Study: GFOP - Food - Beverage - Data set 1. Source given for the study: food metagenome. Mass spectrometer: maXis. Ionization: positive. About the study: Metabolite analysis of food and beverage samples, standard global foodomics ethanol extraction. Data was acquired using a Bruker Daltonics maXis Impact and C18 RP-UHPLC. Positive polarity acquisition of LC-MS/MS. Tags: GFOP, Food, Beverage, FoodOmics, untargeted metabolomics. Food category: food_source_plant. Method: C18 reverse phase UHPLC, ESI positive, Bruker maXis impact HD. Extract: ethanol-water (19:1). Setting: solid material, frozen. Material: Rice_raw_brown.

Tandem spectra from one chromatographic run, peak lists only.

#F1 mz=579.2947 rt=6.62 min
81.0726;3,
95.0866;3,
98.9847;13,
109.1028;6,
119.0867;3,
123.1157;5,
133.1002;5,
135.1140;5,
137.1344;3,
139.1146;3,
147.1187;3,
149.1319;4,
151.1499;3,
155.0107;100,
156.0141;4,
161.1337;3,
163.1483;3,
175.1496;4,
189.1627;4,
245.2251;10,
246.2325;3,
263.2370;20,
264.2416;4,
299.0474;3,
317.0669;4,
337.2740;38,
338.2773;5,
425.2947;3

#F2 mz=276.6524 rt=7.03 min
86.0978;25,
104.1057;45,
112.9922;11,
124.9989;16,
131.0013;14,
136.9301;15,
139.0328;12,
149.0113;26,
154.9399;17,
167.0868;20,
172.9539;16,
177.0686;13,
180.9589;31,
184.0731;100,
190.9605;13,
198.9674;32,
205.0770;11,
216.9805;33,
228.9810;16

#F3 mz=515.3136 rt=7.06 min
86.0985;6,
104.1075;41,
124.9994;3,
146.9812;20,
164.9883;2,
184.0716;9,
198.9719;3,
216.9759;5,
240.0963;3,
273.0075;3,
313.2744;32,
314.2811;4,
334.9590;2,
415.2184;3,
437.1952;3,
459.1519;2,
459.2497;100,
460.2534;16,
467.2041;2,
478.2701;3,
478.3282;14,
479.3295;3,
485.7768;4,
486.2780;3,
513.3519;12,
515.3161;7

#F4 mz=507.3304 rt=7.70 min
507.2739;8,
507.3312;100

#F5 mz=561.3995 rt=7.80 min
561.3359;13,
561.3984;100

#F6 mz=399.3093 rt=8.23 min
175.0156;12,
231.0766;14,
249.0870;4,
324.3292;7,
399.3087;100

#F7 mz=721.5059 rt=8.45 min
184.0754;6,
504.3449;5,
551.5016;7,
577.5212;11,
578.5213;6,
719.4258;10,
721.5061;100

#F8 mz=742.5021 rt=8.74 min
104.1055;3,
184.0739;100,
185.0769;5,
265.2531;4,
306.2815;6,
308.2920;11,
328.1151;22,
329.1143;3,
337.2768;3,
339.2899;4,
599.5074;5,
600.5095;3,
601.5167;3,
603.5359;19,
604.5392;9,
605.5466;26,
606.5530;6,
742.5018;95

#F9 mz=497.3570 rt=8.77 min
184.0726;7,
381.2816;6,
494.5674;100,
495.3417;10,
495.5701;53,
497.3615;28

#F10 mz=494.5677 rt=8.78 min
184.0755;10,
381.2769;3,
494.5663;100

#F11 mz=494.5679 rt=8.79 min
104.1069;3,
184.0747;3,
381.2802;4,
494.5667;100

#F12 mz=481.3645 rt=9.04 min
228.2299;4,
478.3366;5,
479.3508;13,
481.3676;100

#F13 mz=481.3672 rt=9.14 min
97.1020;9,
168.0658;7,
479.3513;10,
481.3668;100

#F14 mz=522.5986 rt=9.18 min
184.0726;8,
522.5988;100

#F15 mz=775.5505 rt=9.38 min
81.0702;2,
95.0862;2,
97.1019;3,
109.1030;3,
121.1000;3,
135.1173;4,
149.1351;3,
184.0725;31,
195.0039;7,
247.2433;3,
265.2517;16,
266.2548;3,
339.2912;12,
340.2946;3,
603.5358;100,
604.4677;4,
604.5352;44,
605.5425;9,
606.5396;4,
631.5627;6,
632.5670;3,
633.5707;2,
772.5156;3

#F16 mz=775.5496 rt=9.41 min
83.0855;4,
95.0858;3,
97.1015;4,
107.0860;3,
109.1010;3,
111.1146;2,
121.1004;2,
184.0732;43,
195.0053;3,
247.2415;2,
248.2453;3,
265.2528;11,
339.2885;14,
340.2835;3,
578.5211;3,
603.5341;100,
604.5382;62,
605.5396;12,
631.5812;5,
632.5542;2,
772.5131;2,
773.5508;3

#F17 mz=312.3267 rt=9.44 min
88.0762;15,
312.3276;100

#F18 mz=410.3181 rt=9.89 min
81.0706;4,
93.0698;4,
95.0851;4,
109.1006;5,
121.1006;5,
123.0822;3,
123.1173;4,
135.1180;8,
147.1156;4,
149.1332;3,
150.0677;16,
151.0755;100,
152.0800;16,
161.1328;3,
163.1504;4,
165.0921;4,
177.0909;5,
189.0916;23,
190.0928;3,
191.1064;27,
192.1091;4,
203.1063;9,
205.1219;8,
206.1279;6,
217.1214;3,
218.1287;5,
231.1358;3,
410.3183;5

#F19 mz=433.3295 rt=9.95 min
109.1021;4,
201.1328;3,
229.0030;4,
272.2133;5,
412.3628;4,
430.3769;25,
431.3751;10,
433.3286;100

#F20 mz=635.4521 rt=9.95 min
117.0353;3,
145.0279;10,
146.0316;4,
177.0540;100,
178.0589;13,
633.4619;5,
635.4537;4

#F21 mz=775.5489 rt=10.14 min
97.1034;4,
109.1016;4,
117.0913;4,
135.1197;4,
175.1298;7,
184.0728;54,
185.0777;4,
186.1245;6,
195.0030;6,
233.1735;6,
247.2413;4,
265.2535;12,
339.2892;12,
340.2962;4,
389.2517;10,
447.2902;6,
505.3390;6,
506.3437;4,
563.3748;5,
601.5225;4,
603.5354;100,
604.5396;49,
605.5391;5,
621.4188;3,
631.5699;6,
632.5771;5,
679.4610;4,
772.5255;3

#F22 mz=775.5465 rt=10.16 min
95.0862;5,
117.0882;6,
135.1171;4,
149.1308;4,
157.1233;3,
175.1322;4,
184.0735;45,
185.0750;4,
186.1255;5,
195.0028;9,
233.1760;3,
265.2527;12,
266.2590;3,
313.2002;3,
339.2902;12,
340.2858;3,
389.2502;5,
447.2934;6,
448.2922;3,
505.3412;4,
563.3843;4,
603.5335;100,
604.5400;44,
605.5452;10,
621.4099;5,
631.5626;8,
632.5697;5,
679.4645;4

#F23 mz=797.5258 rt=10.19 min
91.0403;1,
109.1005;1,
121.0980;1,
123.1134;1,
146.9806;1,
184.0737;27,
185.0764;1,
195.0033;35,
196.0086;1,
197.0068;1,
265.2459;1,
335.2599;1,
336.2602;1,
441.2380;1,
515.2764;1,
519.2937;14,
520.2964;5,
603.5341;7,
604.5403;2,
605.5417;1,
625.5190;2,
626.5228;2,
661.6129;1,
794.4857;1,
795.4985;1,
795.5596;1,
797.5196;100

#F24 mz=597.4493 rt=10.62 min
109.1010;4,
133.1002;6,
135.1144;7,
137.1320;5,
145.0289;12,
147.1155;5,
161.1332;11,
175.1471;5,
177.0543;100,
178.0588;12,
189.1624;5,
195.0657;27,
203.1784;5,
215.1819;4,
243.2124;5,
313.2735;13,
314.2782;13,
317.2084;35,
318.2124;7,
319.2242;13,
321.2374;7,
337.2730;9,
338.2768;10,
383.3697;29,
384.3698;10,
576.5099;5,
595.3729;5,
597.4493;58

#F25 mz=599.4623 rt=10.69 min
109.1064;4,
124.0879;4,
265.2486;6,
317.2066;12,
319.2243;49,
320.2294;13,
321.2395;5,
411.3611;42,
412.3689;20,
596.3889;4,
597.4553;24,
599.4647;100

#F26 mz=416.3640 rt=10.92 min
135.0830;4,
150.0679;34,
151.0752;100,
152.0803;13,
163.1122;4,
165.0910;3,
177.0923;7,
191.1050;21,
192.1095;4,
414.3744;4,
416.3623;25

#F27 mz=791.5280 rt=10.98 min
184.0738;70,
185.0764;6,
186.0785;2,
511.2902;6,
512.2891;2,
535.2899;9,
615.4982;3,
616.4996;1,
788.6139;7,
789.6182;5,
791.5283;100

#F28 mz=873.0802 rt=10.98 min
87.0452;2,
184.0699;2,
200.1229;2,
337.2741;2,
417.2478;4,
475.2870;4,
533.3296;3,
534.3226;2,
575.5045;2,
591.3736;4,
649.4136;4,
707.4487;3,
765.5070;3,
823.5352;2,
850.0649;2,
870.6053;2,
873.0777;100

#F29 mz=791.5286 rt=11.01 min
184.0734;100,
185.0772;8,
337.2727;4,
339.2893;3,
511.2880;5,
512.2888;3,
535.2896;9,
536.2887;2,
601.5181;4,
615.4958;4,
788.6159;8,
789.6243;5,
791.5295;89

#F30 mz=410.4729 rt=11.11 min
95.0861;1,
97.0655;2,
121.1001;1,
123.1164;1,
135.1114;1,
159.1179;1,
161.0962;1,
163.1144;1,
163.1543;1,
175.1114;2,
186.2196;1,
242.2487;1,
242.2794;1,
275.2750;1,
408.4244;3,
410.4733;100

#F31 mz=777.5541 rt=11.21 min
124.9999;3,
184.0366;2,
184.0733;100,
185.0755;6,
339.2903;4,
521.3095;3,
603.5246;4,
604.5446;2,
777.5522;26

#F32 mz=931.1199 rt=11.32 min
175.1320;2,
200.1201;4,
417.2454;3,
475.2878;4,
533.3326;4,
591.3674;3,
649.4222;3,
707.4580;2,
765.5010;3,
931.1213;100

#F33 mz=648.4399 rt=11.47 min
371.2415;2,
409.2578;2,
447.2928;3,
496.3230;2,
648.4403;100

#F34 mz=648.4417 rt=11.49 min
447.2939;2,
505.3398;2,
648.4396;100

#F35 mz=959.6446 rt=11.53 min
99.0774;3,
175.1300;3,
200.1195;4,
417.2550;2,
475.2944;2,
649.4132;4,
937.1386;3,
957.1598;2,
957.6730;2,
959.6392;100

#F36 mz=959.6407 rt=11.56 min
87.0422;3,
157.1271;3,
591.3793;4,
649.4242;3,
707.4437;3,
959.6425;100

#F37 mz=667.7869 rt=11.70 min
380.2441;3,
667.7889;100

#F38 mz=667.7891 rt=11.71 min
331.2067;2,
389.2456;2,
438.2888;2,
467.3102;2,
621.4128;2,
651.4352;2,
652.1052;2,
665.5380;2,
667.7903;100

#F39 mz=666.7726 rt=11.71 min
87.0447;8,
409.2714;9,
438.2800;9,
475.2895;7,
525.3501;9,
651.7785;8,
652.1097;6,
666.7692;100

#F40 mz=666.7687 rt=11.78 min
175.1293;9,
438.2924;9,
495.2597;12,
552.3463;11,
651.7824;9,
666.7714;100

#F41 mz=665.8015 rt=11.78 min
136.0622;30,
380.2531;41,
409.2677;38,
439.1979;35,
495.2675;100,
496.2704;34,
505.3361;31,
551.3300;63,
552.3268;32,
607.3763;38,
608.3943;36,
651.7737;32,
652.1002;31,
663.4561;62

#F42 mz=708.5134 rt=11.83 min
439.2056;9,
495.2682;68,
496.2667;19,
497.2715;2,
551.3290;80,
552.3334;30,
553.3382;6,
607.3917;100,
608.3967;43,
609.3972;7,
663.4551;82,
664.4585;39,
665.4661;7,
666.4696;3,
708.5092;3

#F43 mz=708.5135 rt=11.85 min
439.2034;12,
440.2047;2,
495.2667;67,
496.2674;21,
497.2783;4,
551.3299;94,
552.3331;37,
553.3390;5,
607.3917;100,
608.3958;46,
609.3986;10,
663.4550;97,
664.4587;44,
665.4637;9,
708.5177;3

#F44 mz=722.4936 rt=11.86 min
439.2048;3,
495.2683;20,
496.2729;7,
551.3300;23,
552.3348;8,
607.3923;26,
608.3949;13,
663.4572;19,
664.4581;10,
685.4366;100,
686.4409;30

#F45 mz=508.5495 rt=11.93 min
256.2655;8,
284.2971;3,
492.5554;3,
508.5457;100

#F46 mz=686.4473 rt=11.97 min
452.7870;4,
615.5015;3,
670.7852;9,
671.1211;7,
671.4575;4,
683.4510;3,
686.4488;100

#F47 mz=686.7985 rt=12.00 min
313.2017;2,
409.2616;3,
615.5019;11,
616.5042;13,
671.1228;4,
686.8022;100

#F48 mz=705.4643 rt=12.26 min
641.5198;20,
705.4675;100

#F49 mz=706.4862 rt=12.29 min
690.7991;7,
706.4847;100

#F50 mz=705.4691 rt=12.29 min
641.4996;25,
690.1353;19,
690.4706;15,
705.4732;100

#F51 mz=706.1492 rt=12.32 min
467.3111;5,
706.1470;100

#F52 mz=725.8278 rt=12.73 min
685.4286;10,
723.5018;8,
725.8316;100

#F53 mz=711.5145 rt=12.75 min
643.5298;100,
644.5295;36,
645.5316;12

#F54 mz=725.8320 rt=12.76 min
685.4294;5,
725.8317;100
